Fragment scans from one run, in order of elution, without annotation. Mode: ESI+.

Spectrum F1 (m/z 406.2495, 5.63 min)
404.187 55, 385.746 95, 385.244 193, 325.067 35, 314.704 37, 314.203 87, 292.709 57, 292.206 148, 284.197 35, 250.144 120, 233.118 43, 232.133 80, 221.138 67, 215.106 78, 206.139 35, 205.098 32, 199.124 62, 188.070 92, 177.112 326, 168.108 70, 159.092 110, 157.066 38, 155.098 246, 146.093 115, 143.118 36, 142.088 32, 141.070 33, 137.033 32, 133.085 999, 128.107 34, 124.080 257, 112.086 33, 111.071 57, 102.066 366, 100.111 44, 96.079 37

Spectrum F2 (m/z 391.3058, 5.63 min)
391.305 205, 386.712 187, 384.711 111, 383.734 161, 383.229 197, 379.736 147, 379.233 448, 378.731 712, 371.310 122, 364.717 108, 355.786 235, 343.281 139, 341.705 111, 340.259 308, 327.249 151, 326.244 884, 286.187 115, 285.688 209, 261.160 192, 234.167 108, 233.164 323, 230.197 117, 229.147 235, 227.178 404, 213.161 575, 199.181 184, 188.070 174, 185.165 530, 160.108 152, 159.092 147, 149.023 118, 142.085 585, 120.079 999, 114.091 511, 101.114 101, 100.110 483

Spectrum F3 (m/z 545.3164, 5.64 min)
543.283 60, 542.232 49, 541.242 54, 421.251 49, 379.244 74, 375.198 76, 371.227 59, 348.072 62, 331.176 51, 327.201 79, 326.246 70, 316.176 77, 287.149 78, 283.176 75, 243.121 96, 239.146 54, 233.092 71, 221.138 54, 215.142 91, 201.054 60, 199.095 56, 195.123 96, 187.143 266, 177.112 241, 175.097 57, 157.086 51, 155.070 67, 151.098 51, 144.079 53, 137.057 60, 136.062 58, 133.085 999, 131.071 70, 111.042 60, 100.050 48, 95.047 56

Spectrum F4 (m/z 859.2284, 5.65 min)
859.228 58, 540.036 66, 426.195 47, 425.194 153, 424.208 49, 410.027 60, 349.072 134, 348.071 999, 250.143 64, 177.112 67, 175.097 36, 137.061 46, 136.061 731, 133.085 109

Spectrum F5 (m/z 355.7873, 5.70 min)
355.789 157, 354.277 59, 340.262 81, 244.213 75, 241.192 63, 227.176 97, 213.161 67, 199.181 81, 159.092 71, 157.063 48, 156.101 131, 142.085 137, 128.106 242, 114.091 106, 101.115 105, 100.111 999

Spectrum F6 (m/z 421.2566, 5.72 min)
408.166 175, 407.181 371, 390.155 132, 372.144 47, 348.144 41, 330.133 33, 274.071 62, 251.147 81, 250.144 999, 233.117 121, 232.133 527, 215.106 226, 176.069 46, 176.056 52, 175.072 31, 159.044 52, 158.045 34, 149.059 45

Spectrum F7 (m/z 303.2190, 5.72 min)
303.216 37, 261.076 108, 250.146 73, 243.064 126, 232.133 96, 216.074 143, 215.104 61, 215.070 999, 190.083 45, 188.080 95, 187.076 893, 160.083 48, 159.081 386, 159.044 141, 157.066 75, 148.078 31, 147.079 85, 145.063 41, 144.057 143, 141.069 104, 133.063 34, 131.085 154, 129.069 111, 120.080 86, 119.084 54, 117.069 160, 115.053 58, 114.054 49, 107.048 61, 103.052 41

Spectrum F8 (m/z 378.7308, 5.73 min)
378.730 782, 370.244 50, 300.203 223, 286.694 64, 286.193 205, 285.690 750, 283.179 47, 282.192 131, 256.166 122, 255.182 128, 253.168 48, 238.155 135, 233.164 106, 230.149 54, 229.148 999, 220.142 242, 207.150 51, 205.096 81, 199.131 61, 196.133 107, 195.149 244, 188.071 384, 170.092 389, 159.092 269, 146.060 154, 144.080 52, 143.080 67, 142.096 125, 132.080 123, 130.064 89, 125.070 105, 115.085 269, 114.091 50, 112.086 191, 100.074 396, 95.059 236

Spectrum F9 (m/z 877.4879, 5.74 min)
427.196 44, 426.195 232, 425.192 999, 407.181 96, 251.147 30, 250.143 211, 232.133 73

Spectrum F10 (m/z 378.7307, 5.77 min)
378.729 999, 349.206 11, 348.713 10, 300.203 44, 286.692 17, 286.191 101, 285.690 341, 283.178 12, 282.192 14, 256.166 25, 255.181 17, 238.154 13, 233.163 27, 229.148 234, 220.142 78, 205.097 35, 195.149 18, 189.073 10, 188.071 83, 170.092 26, 159.092 60, 146.060 12, 115.085 19, 112.086 16, 100.075 13, 95.059 17

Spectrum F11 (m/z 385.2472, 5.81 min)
385.245 988, 383.150 53, 382.876 50, 380.250 57, 379.733 115, 379.232 699, 378.730 999, 348.717 96, 323.857 60, 309.186 50, 300.185 54, 298.188 65, 292.706 142, 292.204 218, 291.194 53, 286.707 64, 286.191 81, 285.690 449, 283.176 84, 242.161 57, 233.164 84, 233.118 87, 229.150 101, 215.109 54, 205.099 57, 197.090 59, 189.073 69, 188.069 154, 177.027 75, 173.063 70, 159.091 98, 134.027 140, 131.085 63, 113.021 54, 112.087 137, 98.059 53

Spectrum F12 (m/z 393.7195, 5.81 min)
391.809 81, 391.305 140, 390.152 116, 374.102 68, 343.283 128, 340.264 155, 332.133 60, 327.247 100, 326.243 548, 315.879 60, 306.219 104, 285.231 87, 282.109 68, 276.070 89, 267.729 77, 259.094 109, 253.161 84, 230.198 149, 227.173 160, 214.165 132, 213.160 284, 201.055 87, 199.058 165, 188.072 85, 185.166 252, 159.090 92, 157.064 999, 150.059 72, 149.023 229, 142.085 473, 134.026 200, 126.102 128, 120.080 79, 119.086 72, 114.090 659, 100.111 427

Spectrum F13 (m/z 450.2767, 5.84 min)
448.177 237, 447.173 703, 411.157 239, 398.252 164, 373.169 127, 372.146 127, 330.132 190, 263.150 138, 253.166 134, 232.132 225, 215.105 352, 213.163 164, 204.029 134, 201.087 176, 188.092 202, 188.071 204, 177.109 253, 170.082 286, 170.060 129, 159.092 363, 159.045 253, 152.071 134, 152.053 178, 151.957 124, 144.065 277, 136.075 188, 136.060 999, 133.085 481, 128.070 216, 124.079 220, 120.081 131, 111.043 239, 109.075 162, 104.051 183, 100.073 129, 96.042 178

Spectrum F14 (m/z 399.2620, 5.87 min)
399.261 999, 393.717 12, 390.748 20, 370.237 15, 369.738 30, 340.259 23, 324.241 13, 307.226 18, 306.723 81, 306.221 248, 279.215 14, 277.198 11, 276.696 27, 253.163 15, 250.182 17, 232.159 12, 227.173 11, 220.156 13, 213.160 11, 205.098 18, 189.073 10, 188.071 56, 185.164 11, 183.080 35, 159.092 35, 157.064 27, 155.085 24, 154.097 17, 142.085 19, 134.026 12, 128.106 12, 126.102 11, 124.112 16, 114.090 14, 112.086 23, 100.111 53

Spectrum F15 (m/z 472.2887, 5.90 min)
470.774 204, 470.747 183, 470.250 211, 469.219 174, 457.181 149, 452.768 298, 452.267 183, 439.329 170, 437.230 197, 380.250 206, 379.744 165, 379.241 254, 326.243 445, 314.252 190, 313.753 749, 301.261 305, 298.110 147, 297.077 307, 269.125 151, 239.081 206, 221.138 335, 201.053 218, 199.123 174, 189.135 497, 188.174 220, 177.111 527, 170.154 202, 157.064 403, 155.099 176, 134.089 176, 133.086 999, 126.102 298, 124.080 222, 120.080 174, 111.043 149, 102.066 234

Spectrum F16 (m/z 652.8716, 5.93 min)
459.282 33, 419.229 50, 415.253 44, 407.181 74, 375.201 49, 371.228 54, 331.174 67, 327.202 97, 287.149 82, 283.175 88, 265.165 47, 243.123 60, 239.149 98, 221.139 70, 199.095 69, 195.122 73, 178.115 35, 177.112 432, 175.096 55, 155.069 59, 134.089 60, 133.085 999, 131.070 55, 113.059 47, 111.043 46, 99.043 40, 95.048 31

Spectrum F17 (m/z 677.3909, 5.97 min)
459.279 33, 419.228 32, 415.255 41, 375.201 44, 371.227 52, 331.176 50, 327.201 62, 287.149 64, 283.175 80, 265.165 37, 243.122 51, 239.149 65, 221.139 83, 199.097 45, 195.123 66, 177.112 364, 175.097 57, 155.070 59, 137.059 39, 134.088 64, 133.085 999, 131.070 76, 113.058 50, 111.043 43, 99.043 36, 95.048 46

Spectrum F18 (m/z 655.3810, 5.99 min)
652.871 34, 651.853 34, 651.373 32, 576.266 97, 507.278 31, 459.282 50, 426.192 32, 425.195 92, 415.254 45, 408.182 58, 407.182 105, 371.233 54, 367.976 34, 327.202 73, 309.195 35, 287.147 38, 283.176 65, 265.167 41, 243.126 49, 239.149 48, 233.092 41, 221.137 118, 215.107 32, 195.120 54, 178.117 39, 177.112 372, 175.096 35, 157.086 69, 157.065 32, 155.069 73, 137.058 34, 134.088 82, 133.086 999, 131.070 91, 113.059 52, 111.043 61

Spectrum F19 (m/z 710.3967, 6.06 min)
710.397 254, 640.215 40, 613.339 62, 586.207 82, 569.312 94, 525.287 106, 481.263 167, 463.251 45, 437.237 145, 430.149 137, 426.192 46, 425.192 213, 393.208 161, 375.199 43, 349.184 120, 331.176 74, 309.158 44, 305.157 112, 287.146 87, 261.131 113, 243.122 70, 239.149 39, 221.139 74, 210.115 41, 199.096 43, 188.104 61, 177.112 353, 175.096 45, 155.068 48, 137.059 56, 134.088 51, 133.085 999, 131.069 66, 111.043 48, 99.043 56, 95.048 41

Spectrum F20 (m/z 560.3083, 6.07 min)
560.309 999, 558.795 24, 557.831 46, 549.317 33, 421.775 66, 421.273 148, 265.166 32, 243.151 72, 232.129 24, 221.138 111, 210.119 26, 199.125 118, 188.103 41, 178.113 27, 177.112 387, 175.096 28, 168.109 23, 166.090 55, 155.099 205, 146.093 118, 144.076 51, 134.089 37, 133.085 710, 131.070 46, 124.079 190, 117.091 21, 111.072 23, 102.066 179

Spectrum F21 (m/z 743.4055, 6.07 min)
743.403 999, 741.424 32, 740.919 43, 740.394 25, 732.913 34, 732.413 28, 525.291 14, 481.260 16, 437.235 16, 419.228 17, 375.202 17, 349.184 15, 331.175 26, 327.203 16, 305.157 13, 287.149 25, 283.175 18, 261.131 13, 243.123 17, 239.149 18, 221.138 33, 219.123 14, 199.096 15, 195.123 19, 177.112 152, 175.096 30, 155.070 24, 137.060 12, 134.089 25, 133.085 387, 131.070 29, 113.059 21, 111.043 19, 99.042 13, 95.048 17

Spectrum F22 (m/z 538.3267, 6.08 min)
538.328 79, 536.280 111, 535.934 56, 525.290 49, 525.193 121, 523.265 55, 521.213 76, 518.272 55, 481.261 57, 393.211 81, 392.170 144, 390.155 101, 379.249 55, 374.161 139, 349.182 53, 281.077 217, 265.163 54, 250.144 96, 232.134 51, 221.138 156, 215.108 55, 212.057 52, 199.126 105, 178.115 74, 177.112 500, 168.106 56, 155.097 205, 146.093 60, 144.076 97, 134.026 86, 133.085 999, 132.065 76, 131.070 93, 124.081 173, 111.043 51, 102.066 197

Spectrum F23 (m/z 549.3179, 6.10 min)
547.628 876, 547.293 999, 545.954 83, 545.621 110, 545.289 68, 525.294 35, 481.260 59, 437.237 57, 421.275 41, 407.769 30, 407.272 64, 406.771 344, 406.269 501, 393.206 32, 349.184 49, 269.114 42, 221.140 46, 210.117 41, 202.180 37, 188.102 48, 177.113 87, 166.090 87, 144.077 95, 133.086 215

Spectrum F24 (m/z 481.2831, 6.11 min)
481.280 69, 478.275 44, 477.775 120, 477.272 58, 463.205 47, 459.278 40, 415.254 45, 371.231 39, 351.083 64, 327.201 49, 318.098 53, 317.095 185, 285.146 48, 283.175 75, 265.165 59, 243.123 45, 239.149 72, 221.138 85, 202.181 72, 195.124 100, 177.112 267, 175.096 52, 173.041 54, 173.021 58, 157.085 46, 155.098 47, 155.070 67, 151.095 58, 145.060 43, 134.089 48, 133.085 999, 131.070 67, 124.079 43, 113.059 48, 111.043 43, 102.066 80

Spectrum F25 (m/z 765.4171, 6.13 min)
765.416 999, 763.436 34, 762.931 42, 762.408 27, 754.928 30, 754.424 29, 525.287 20, 463.252 22, 437.237 24, 419.228 25, 393.209 20, 375.200 21, 371.227 27, 331.175 20, 327.202 33, 287.149 30, 283.176 43, 265.165 32, 243.123 30, 239.149 32, 221.138 70, 219.123 21, 199.097 26, 195.123 21, 177.112 248, 175.096 45, 157.086 23, 155.069 39, 137.059 28, 134.088 53, 133.085 635, 131.069 43, 113.058 27, 111.043 32, 99.043 32, 95.048 22

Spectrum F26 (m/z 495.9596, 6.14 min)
495.959 126, 493.342 108, 492.838 306, 492.339 999, 491.837 518, 459.280 56, 415.254 69, 388.255 80, 383.264 58, 371.228 86, 327.201 70, 287.148 45, 284.196 93, 283.175 87, 275.171 43, 265.164 41, 256.201 62, 239.148 102, 221.139 100, 219.122 41, 195.122 107, 185.129 180, 178.117 41, 177.112 385, 175.097 39, 157.085 42, 155.099 62, 155.069 44, 151.096 40, 147.112 48, 135.072 40, 134.088 72, 133.085 964, 131.070 71, 113.059 43, 95.048 44

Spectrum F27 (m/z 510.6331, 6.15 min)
503.306 49, 459.281 48, 415.253 83, 371.228 76, 327.202 85, 283.176 89, 265.164 44, 243.122 35, 239.149 88, 232.131 31, 221.139 95, 199.126 32, 199.096 33, 195.123 75, 178.116 34, 177.112 404, 175.097 57, 157.085 34, 155.098 70, 155.070 68, 151.096 40, 137.059 39, 134.089 61, 133.085 999, 131.070 81, 124.080 37, 113.058 61, 111.043 44, 102.067 42, 99.043 34, 95.048 47

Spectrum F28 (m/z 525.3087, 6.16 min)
525.306 130, 503.306 37, 459.279 44, 415.253 65, 371.227 53, 327.202 62, 287.149 34, 283.176 75, 243.123 35, 239.149 68, 221.138 84, 201.113 32, 199.124 33, 199.097 47, 195.122 61, 178.115 40, 177.112 383, 175.096 51, 155.099 45, 155.070 51, 151.096 30, 137.059 43, 135.072 38, 134.089 57, 133.085 999, 131.069 68, 124.080 35, 113.059 48, 111.043 53, 102.066 62, 99.043 47, 95.048 53

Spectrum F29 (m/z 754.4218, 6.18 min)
754.420 31, 525.291 31, 440.211 136, 439.207 999, 437.236 37, 407.180 38, 393.212 30, 305.158 30, 250.143 121, 177.114 48, 133.085 195

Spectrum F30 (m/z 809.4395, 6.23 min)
809.441 999, 807.462 43, 806.962 59, 799.449 11, 798.946 11, 798.450 29, 569.316 17, 525.187 18, 481.262 17, 437.236 14, 419.226 15, 415.253 13, 393.210 11, 375.201 13, 371.227 16, 331.177 20, 327.200 16, 309.191 14, 283.176 12, 265.165 17, 243.123 11, 239.149 12, 221.138 40, 219.122 14, 199.096 16, 177.112 156, 175.097 26, 155.069 18, 147.080 11, 137.058 13, 134.089 27, 133.085 363, 131.070 27, 113.058 26, 111.043 14, 95.049 19

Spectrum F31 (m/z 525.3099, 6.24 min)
525.309 190, 521.782 58, 521.278 44, 503.305 39, 459.279 51, 415.253 88, 392.170 139, 390.155 144, 379.246 43, 374.158 114, 372.083 37, 371.227 74, 371.082 46, 353.071 55, 352.150 53, 335.060 51, 331.177 39, 327.202 80, 309.192 37, 285.077 37, 283.175 91, 273.110 65, 265.165 62, 239.149 102, 221.138 107, 195.124 83, 177.112 473, 175.097 61, 155.097 48, 155.069 37, 134.088 54, 134.027 47, 133.085 999, 131.070 83, 113.058 37, 102.066 38

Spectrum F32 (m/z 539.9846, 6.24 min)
539.986 118, 503.307 45, 459.282 57, 415.256 65, 371.227 69, 331.176 31, 327.201 84, 287.150 31, 283.176 78, 265.164 43, 239.149 66, 221.138 124, 195.123 57, 177.112 459, 175.097 51, 155.099 52, 155.070 47, 134.088 64, 133.085 999, 131.070 69, 124.080 42, 113.059 57, 111.043 35, 95.047 34

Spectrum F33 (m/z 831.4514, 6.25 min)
831.453 999, 829.479 33, 828.974 44, 827.540 13, 826.533 11, 820.962 12, 820.464 19, 613.342 9, 569.312 12, 525.290 17, 481.261 15, 437.236 15, 419.228 9, 393.210 9, 375.202 12, 371.227 12, 355.195 9, 349.184 14, 331.177 14, 327.202 11, 287.148 11, 283.176 10, 265.165 10, 221.138 31, 219.123 8, 199.097 11, 178.117 9, 177.112 96, 175.096 15, 155.071 10, 134.088 17, 133.085 259, 131.070 14, 113.058 12, 111.043 10, 95.048 11

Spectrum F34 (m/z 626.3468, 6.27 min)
626.350 200, 576.981 39, 576.640 37, 422.252 56, 371.080 31, 353.069 33, 339.171 79, 332.660 36, 310.197 31, 309.189 41, 307.058 37, 287.181 41, 265.165 68, 243.153 92, 221.139 311, 199.125 218, 178.116 46, 177.112 605, 175.096 36, 168.108 82, 155.099 246, 146.093 151, 144.077 30, 134.089 78, 133.085 999, 131.069 60, 124.080 290, 117.090 42, 102.067 220

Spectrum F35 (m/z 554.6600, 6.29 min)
554.661 111, 503.307 51, 459.280 55, 415.255 51, 371.228 47, 327.200 54, 283.176 70, 265.165 60, 239.149 72, 221.138 100, 199.126 38, 195.123 50, 178.116 33, 177.112 396, 175.096 46, 155.098 61, 134.088 58, 133.085 999, 131.070 61, 124.079 32, 113.058 44

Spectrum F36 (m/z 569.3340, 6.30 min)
569.331 162, 503.307 33, 459.281 45, 415.254 56, 407.181 92, 375.201 31, 371.229 59, 331.175 31, 327.202 62, 283.176 55, 265.166 37, 243.123 30, 239.150 68, 221.138 119, 219.123 36, 199.124 37, 195.123 60, 178.116 32, 177.112 448, 175.096 52, 157.085 44, 155.098 59, 155.069 48, 137.060 32, 135.072 31, 134.089 58, 133.085 999, 131.069 69, 124.080 45, 113.058 62, 111.043 32, 102.066 38, 99.043 36

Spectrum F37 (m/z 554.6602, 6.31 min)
554.662 123, 547.330 36, 503.306 46, 459.276 35, 415.252 61, 371.227 59, 327.200 97, 309.190 34, 287.149 31, 283.175 64, 239.149 79, 221.138 129, 219.123 31, 199.126 38, 195.123 55, 178.115 37, 177.112 449, 175.097 48, 157.086 34, 155.099 59, 134.088 74, 133.085 999, 131.069 75, 113.058 67, 102.066 54, 95.047 34

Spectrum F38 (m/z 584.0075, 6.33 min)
584.006 111, 503.305 32, 481.262 30, 459.280 47, 415.255 58, 371.228 57, 331.174 32, 327.201 59, 309.191 31, 287.149 36, 283.176 60, 265.164 45, 243.122 30, 239.149 46, 221.138 106, 199.125 44, 199.097 33, 195.123 60, 178.115 32, 177.112 430, 175.097 56, 157.086 32, 155.099 49, 155.070 34, 151.096 34, 137.058 34, 134.089 62, 133.085 999, 131.069 64, 113.058 47, 111.043 33, 99.043 32, 95.048 44

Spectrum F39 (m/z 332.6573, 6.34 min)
331.080 698, 329.136 292, 317.061 310, 316.061 323, 298.048 327, 289.131 301, 270.190 297, 268.174 646, 267.184 227, 260.197 968, 259.143 218, 257.974 214, 215.107 633, 213.163 484, 197.957 231, 186.166 218, 185.164 667, 185.097 345, 184.083 279, 183.079 358, 179.963 907, 171.148 641, 157.064 956, 156.136 275, 155.083 275, 148.111 218, 147.112 724, 143.084 659, 141.069 222, 131.047 214, 130.085 999, 129.101 741, 115.087 266, 114.089 371, 105.068 454, 98.983 222

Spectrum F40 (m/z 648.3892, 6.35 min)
645.294 58, 626.978 45, 621.004 51, 614.342 50, 611.971 64, 611.318 68, 606.998 99, 606.662 103, 606.326 185, 605.994 88, 569.315 73, 525.286 57, 481.268 67, 437.237 75, 413.780 59, 413.277 111, 391.247 49, 314.168 48, 265.164 100, 243.151 84, 222.139 64, 221.138 182, 199.125 244, 177.112 516, 175.098 54, 155.098 232, 147.079 46, 146.092 122, 144.074 61, 133.085 999, 132.061 70, 131.069 53, 129.055 48, 124.080 137, 117.091 53, 102.067 141

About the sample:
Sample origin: Photorhabdus or Xenorhabdus
Mass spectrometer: impact
Preparation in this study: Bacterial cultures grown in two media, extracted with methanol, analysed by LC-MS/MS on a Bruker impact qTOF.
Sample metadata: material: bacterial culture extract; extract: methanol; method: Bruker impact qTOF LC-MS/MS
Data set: PhotoXeno Thai screen
